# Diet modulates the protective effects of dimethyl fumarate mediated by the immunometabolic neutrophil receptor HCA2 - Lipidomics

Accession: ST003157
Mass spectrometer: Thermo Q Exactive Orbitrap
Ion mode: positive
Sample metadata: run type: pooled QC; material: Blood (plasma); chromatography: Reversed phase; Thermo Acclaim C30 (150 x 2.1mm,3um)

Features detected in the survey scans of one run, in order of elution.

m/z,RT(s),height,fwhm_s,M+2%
842.665,946,3.2e6,20,15
827.703,946,3.0e6,16,16
789.686,946,1.5e6,16,12
832.666,946,9.0e5,12,-
849.685,946,6.5e5,16,-
972.745,946,6.0e5,11,25
752.621,946,4.3e5,10,-
784.624,946,4.0e5,13,-
864.647,946,3.8e5,19,-
946.729,946,3.1e5,11,-
811.667,946,3.0e5,19,-
792.672,946,2.3e5,12,16
992.764,946,2.2e5,12,-
810.686,946,1.7e5,12,-
656.597,948,5.9e5,12,10
616.605,948,2.1e5,12,-
619.604,952,3.7e5,13,-
662.607,954,2.0e6,11,10
640.625,954,1.4e6,11,12
622.614,954,2.5e5,13,-
746.606,955,4.4e5,21,-
804.649,955,3.6e5,16,-
705.502,955,2.4e5,29,-
831.664,955,1.8e5,32,-
833.710,957,1.1e6,14,16
684.651,957,5.9e5,9,14
902.701,957,4.7e5,16,-
846.706,957,3.9e5,11,21
874.669,957,3.1e5,25,-
821.667,957,3.1e5,11,-
889.690,957,2.9e5,12,-
1017.600,957,1.9e5,17,-
630.580,959,3.6e5,13,-
855.693,959,3.3e5,14,-
905.669,959,3.1e5,16,-
808.662,959,2.5e5,10,-
976.631,959,2.5e5,15,-
839.638,959,2.4e5,15,-
1109.633,959,2.3e5,16,21
733.595,959,2.3e5,10,-
996.740,959,2.1e5,9,-
1044.619,959,1.8e5,16,-
1177.622,959,1.8e5,16,-
891.654,961,3.4e6,15,13
959.642,961,1.2e6,16,19
1027.630,961,8.7e5,16,18
908.644,961,4.6e5,15,20
881.625,961,4.2e5,16,35
1442.401,961,3.8e5,9,-
801.607,961,3.6e5,15,-
948.743,961,3.3e5,9,-
1041.645,961,3.1e5,15,-
973.657,961,2.5e5,15,-
964.738,961,2.4e5,11,33
949.613,961,2.3e5,16,41
1112.605,961,1.7e5,15,-
1095.617,963,6.2e5,16,20
1163.605,963,3.7e5,16,27
517.461,963,3.1e5,9,-
1231.593,963,2.1e5,15,32
801.748,963,2.0e5,13,-
830.663,964,3.6e5,34,-
829.267,966,4.6e5,10,-
830.267,966,4.0e5,8,-
831.266,966,3.6e5,8,28
827.670,966,1.9e5,25,-
669.618,970,2.4e5,23,-
915.705,971,5.0e5,27,-
832.620,971,2.8e5,18,-
854.601,971,1.9e5,11,-
810.637,973,9.5e5,13,15
888.647,973,2.3e5,10,-
780.669,975,3.3e6,12,14
618.617,975,1.4e6,11,-
619.525,975,9.5e5,9,-
671.557,975,8.1e5,9,14
737.569,975,5.8e5,8,-
616.602,975,1.8e5,7,-
798.680,977,3.3e6,11,14
1258.073,977,1.2e6,9,36
830.705,977,9.9e5,11,15
1459.207,977,9.6e5,8,43
668.651,977,7.7e5,11,-
1310.102,977,7.5e5,9,50
876.682,977,6.7e5,29,-
834.635,977,6.3e5,14,30
784.620,977,5.0e5,12,-
851.668,977,4.9e5,15,-
732.613,977,4.1e5,11,-
666.601,977,3.3e5,11,-
600.606,977,2.4e5,17,-
579.532,977,2.1e5,11,-
645.616,977,2.1e5,11,-
650.645,977,2.0e5,13,-
580.536,977,1.8e5,9,-
634.611,977,1.8e5,11,-
599.500,977,1.8e5,15,-
1316.056,978,3.7e6,9,40
729.523,978,2.3e6,12,-
697.606,978,2.1e6,12,-
1284.089,978,1.5e6,9,47
758.604,978,8.8e5,11,-
645.542,978,8.5e5,14,-
746.512,978,6.9e5,12,-
605.547,978,5.7e5,9,-
698.628,978,4.9e5,12,-
1368.067,978,4.1e5,7,-
325.016,978,3.9e5,9,-
631.563,978,3.9e5,11,-
1001.471,978,3.5e5,12,-
325.267,978,3.4e5,9,-
743.537,978,2.7e5,9,-
780.586,978,2.7e5,14,-
712.643,978,2.6e5,9,-
338.340,978,2.0e5,12,-
684.611,980,7.5e6,12,10
698.601,980,1.7e6,12,-
656.535,980,1.6e6,9,-
661.477,980,1.3e6,12,-
661.489,980,1.2e6,12,-
865.498,980,7.7e5,12,-
933.485,980,7.4e5,12,-
1299.921,980,6.9e5,9,-
1300.925,980,6.8e5,7,-
797.508,980,6.1e5,12,-
880.671,980,5.0e5,14,-
719.494,980,5.0e5,12,49
640.584,980,4.0e5,9,-
661.460,980,4.0e5,12,-
439.344,980,4.0e5,9,-
947.500,980,3.7e5,9,-
670.594,980,3.5e5,9,-
814.499,980,2.6e5,9,-
661.444,980,2.6e5,12,-
879.513,980,2.5e5,9,-
923.457,980,2.5e5,12,-
1015.488,980,2.3e5,12,-
900.679,980,2.3e5,19,-
1323.979,980,2.3e5,15,-
727.621,980,2.0e5,12,-
950.474,980,1.9e5,12,-
467.408,982,8.8e6,8,6
411.345,982,3.3e6,8,5
878.697,982,2.6e6,17,12
776.651,982,9.8e5,19,-
827.699,982,9.5e5,17,-
1242.078,982,4.8e5,10,-
786.634,982,3.2e5,11,-
882.489,982,2.3e5,12,-
855.469,982,2.2e5,9,-
685.552,982,2.1e5,77,-
1216.063,984,8.3e5,11,33
808.620,984,7.0e5,11,-
603.531,984,4.2e5,15,-
998.755,984,2.4e5,17,-
1326.100,986,2.2e6,11,42
576.534,986,1.1e6,11,-
981.277,986,6.5e5,10,48
980.278,986,6.4e5,10,-
465.393,986,5.9e5,15,-
1220.037,986,5.2e5,8,-
913.688,986,2.6e5,13,-
974.751,986,2.0e5,8,-
802.666,988,3.8e6,20,15
577.516,988,5.5e5,16,-
824.646,988,4.3e5,15,-
493.424,988,4.2e5,12,-
836.651,988,4.1e5,10,-
581.490,988,2.2e5,8,-
734.604,988,1.9e5,8,-
1309.159,989,4.1e6,7,41
612.608,989,1.0e6,10,11
1022.758,989,3.0e5,9,-
687.553,991,6.7e6,15,12
682.597,991,5.0e6,17,-
648.629,991,4.9e6,10,10
1335.175,991,1.1e6,10,39
1318.233,991,9.8e5,9,43
841.717,991,7.8e5,17,18
703.527,991,6.2e5,15,14
686.584,991,4.6e5,10,-
804.586,991,2.9e5,11,-
1352.118,991,2.0e5,14,-
707.678,991,1.9e5,9,-
760.621,993,1.5e6,11,12
495.441,993,1.1e6,11,7
744.593,993,9.4e5,11,22
521.457,993,8.5e5,11,-
856.676,993,7.5e5,20,16
850.672,993,7.2e5,13,-
619.602,993,4.6e5,11,14
782.604,993,4.3e5,13,-
810.682,993,2.8e5,10,-
383.315,993,2.2e5,11,-
749.548,995,2.2e6,11,15
727.566,995,8.4e5,11,20
803.700,995,5.4e5,12,19
852.684,997,2.7e6,19,-
676.621,999,1.7e6,11,-
1517.421,999,5.2e5,9,93
1516.422,999,3.3e5,11,-
736.645,999,2.5e5,9,-
1000.772,999,2.5e5,12,-
918.691,999,2.2e5,7,-
644.595,1001,8.8e6,12,10
713.569,1001,7.0e6,11,13
708.614,1001,4.8e6,11,12
604.602,1001,4.3e6,12,10
622.613,1001,2.0e6,12,9
654.640,1001,1.6e6,11,11
519.441,1001,9.7e5,11,-
870.694,1001,8.4e5,19,16
810.638,1001,7.5e5,12,-
729.543,1001,7.0e5,11,-
937.745,1001,6.5e5,18,21
491.409,1001,5.4e5,11,-
911.729,1001,5.2e5,18,-
586.592,1001,4.8e5,12,-
1267.204,1001,3.9e5,9,-
874.666,1001,3.9e5,21,-
1284.146,1001,2.6e5,9,-
636.628,1001,2.5e5,11,-
660.568,1001,2.3e5,9,-
784.621,1001,2.1e5,15,-
1459.287,1004,4.4e5,9,-
937.607,1004,2.3e5,15,-
767.618,1004,1.9e5,11,-
905.669,1006,6.7e6,15,15
917.720,1006,3.5e6,19,-
973.657,1006,2.2e6,15,16
1041.644,1006,1.6e6,15,22
877.727,1006,1.3e6,19,-
1109.632,1006,1.1e6,17,19
922.659,1006,8.7e5,14,17
1652.374,1006,7.4e5,9,47
818.663,1006,7.3e5,19,-
895.640,1006,7.1e5,15,32
1177.619,1006,6.2e5,17,22
913.770,1006,5.2e5,17,-
919.686,1006,4.9e5,14,-
1024.771,1006,4.2e5,12,-
990.647,1006,4.0e5,15,20
853.654,1006,3.9e5,12,-
987.674,1006,3.8e5,15,-
1123.649,1006,3.8e5,15,-
963.628,1006,3.8e5,15,50
1055.660,1006,3.8e5,15,-
838.183,1006,3.4e5,12,-
778.607,1006,3.2e5,11,-
933.694,1006,3.2e5,19,-
1031.614,1006,3.1e5,17,56
1058.632,1006,3.0e5,15,-
866.659,1006,2.7e5,17,-
879.737,1006,2.6e5,15,-
1732.409,1006,2.3e5,8,-
1191.636,1006,2.3e5,17,-
1631.392,1006,2.3e5,8,-
1099.603,1006,2.3e5,19,47
906.172,1006,2.1e5,8,-
872.178,1006,1.9e5,11,-
1167.591,1006,1.9e5,17,55
629.548,1008,7.8e5,9,-
1245.606,1008,3.0e5,17,-
1126.622,1008,2.8e5,17,36
837.615,1008,2.0e5,11,-
828.683,1010,1.8e6,22,15
918.725,1011,2.1e6,17,-
844.678,1011,1.4e6,22,14
878.733,1011,8.0e5,15,-
912.768,1011,7.8e5,19,-
998.757,1011,5.2e5,10,-
954.787,1011,3.7e5,15,-
953.792,1011,2.2e5,10,-
1649.374,1013,4.6e5,6,60
934.697,1013,2.6e5,17,-
904.715,1013,2.2e5,37,-
794.687,1014,5.7e6,11,16
812.699,1014,4.8e6,11,16
632.634,1014,2.6e6,11,10
902.665,1014,4.6e5,9,13
614.623,1014,4.1e5,9,-
786.638,1014,4.0e5,11,-
1038.642,1014,2.4e5,10,-
1646.371,1014,2.2e5,5,-
891.706,1016,6.3e5,26,-
920.312,1018,7.6e6,8,78
865.689,1018,3.1e5,13,-
672.627,1019,1.5e6,10,10
675.554,1019,1.3e6,10,10
650.645,1019,1.1e6,12,11
670.611,1019,1.0e6,10,-
630.619,1019,5.3e5,10,-
648.630,1019,2.6e5,10,-
916.676,1019,2.1e5,14,-
950.759,1019,1.8e5,12,-
894.695,1021,2.0e6,17,24
739.586,1021,8.8e5,12,14
734.630,1021,6.5e5,12,-
841.720,1023,2.3e5,17,-
789.601,1024,1.9e6,10,15
784.647,1024,1.4e6,10,17
765.602,1024,7.1e5,10,23
1000.776,1024,5.9e5,10,23
760.647,1024,5.7e5,10,15
805.578,1024,3.2e5,10,-
701.572,1026,1.9e5,10,-
1591.445,1028,3.8e5,9,102
1590.444,1028,2.4e5,8,-
646.613,1029,1.8e6,10,9
624.631,1029,1.1e6,10,10
1055.302,1029,4.3e5,8,61
684.629,1029,4.1e5,10,11
1054.301,1029,3.9e5,10,-
606.620,1029,3.0e5,10,-
915.708,1034,1.3e6,12,-
910.753,1034,7.5e5,14,-
769.613,1036,9.3e5,10,15
747.631,1036,8.2e5,10,16
785.589,1036,2.5e5,14,-
477.337,1036,1.8e5,10,-
870.697,1038,2.6e6,18,17
733.615,1038,3.8e5,9,-
892.677,1038,2.5e5,18,-
751.625,1038,2.4e5,10,-
773.603,1038,2.3e5,9,-
976.776,1038,2.1e5,12,26
986.759,1038,1.7e5,12,-
690.638,1039,3.4e6,9,11
668.656,1039,2.6e6,9,12
650.646,1039,3.8e5,10,16
836.697,1039,1.9e5,9,-
658.612,1041,8.8e6,10,11
618.620,1041,3.8e6,10,11
636.630,1041,1.8e6,10,-
600.609,1041,4.0e5,10,-
1294.236,1041,3.9e5,8,44
1326.262,1041,2.5e5,7,42
674.586,1041,2.4e5,10,-
867.703,1043,2.8e5,36,-
705.581,1045,2.3e5,12,-
765.601,1048,2.6e6,9,14
781.577,1048,3.1e5,8,-
760.644,1051,2.0e6,13,20
851.698,1051,5.8e5,18,-
791.616,1051,2.0e5,8,19
919.686,1051,2.0e5,11,-
829.715,1052,3.8e6,16,17
912.764,1052,1.0e6,21,-
848.693,1052,6.1e5,12,-
1665.452,1052,5.8e5,8,89
1176.853,1052,3.2e5,5,-
647.558,1052,2.9e5,13,-
725.638,1054,2.7e6,13,-
726.632,1054,2.0e6,13,-
747.523,1054,8.1e5,10,49
727.663,1054,5.3e5,10,-
726.660,1054,5.1e5,11,-
962.754,1054,4.6e5,10,-
896.706,1054,3.9e5,15,-
858.692,1054,3.3e5,16,-
808.699,1054,2.8e5,16,-
975.532,1054,2.6e5,13,-
607.563,1054,2.2e5,9,-
753.608,1054,1.9e5,14,-
1372.118,1055,4.8e6,10,44
757.554,1055,3.1e6,13,-
919.733,1055,3.0e6,16,-
879.741,1055,2.6e6,13,26
853.726,1055,2.1e6,13,20
914.778,1055,1.9e6,11,-
888.762,1055,1.3e6,14,-
774.542,1055,1.1e6,10,-
1357.320,1055,9.7e5,9,-
961.517,1055,9.6e5,10,-
1356.976,1055,8.2e5,11,-
856.713,1055,8.1e5,19,-
825.540,1055,8.0e5,10,-
1314.134,1055,7.3e5,10,-
1357.286,1055,6.9e5,7,-
886.746,1055,6.6e5,10,-
1424.130,1055,6.3e5,9,-
1273.130,1055,5.9e5,17,-
988.770,1055,5.4e5,11,-
339.032,1055,5.1e5,9,-
339.283,1055,4.1e5,9,-
1010.751,1055,3.6e5,13,-
860.731,1055,3.4e5,14,-
1097.491,1055,2.9e5,13,-
755.650,1055,2.8e5,11,-
883.498,1055,2.7e5,13,-
939.787,1055,2.6e5,15,-
984.735,1055,2.6e5,13,-
910.522,1055,2.4e5,13,-
282.278,1055,2.4e5,8,-
978.509,1055,2.2e5,10,-
893.718,1058,2.3e6,16,-
893.527,1058,1.1e6,13,-
634.647,1058,9.8e5,11,-
698.625,1058,5.5e5,9,-
689.487,1058,4.4e5,14,-
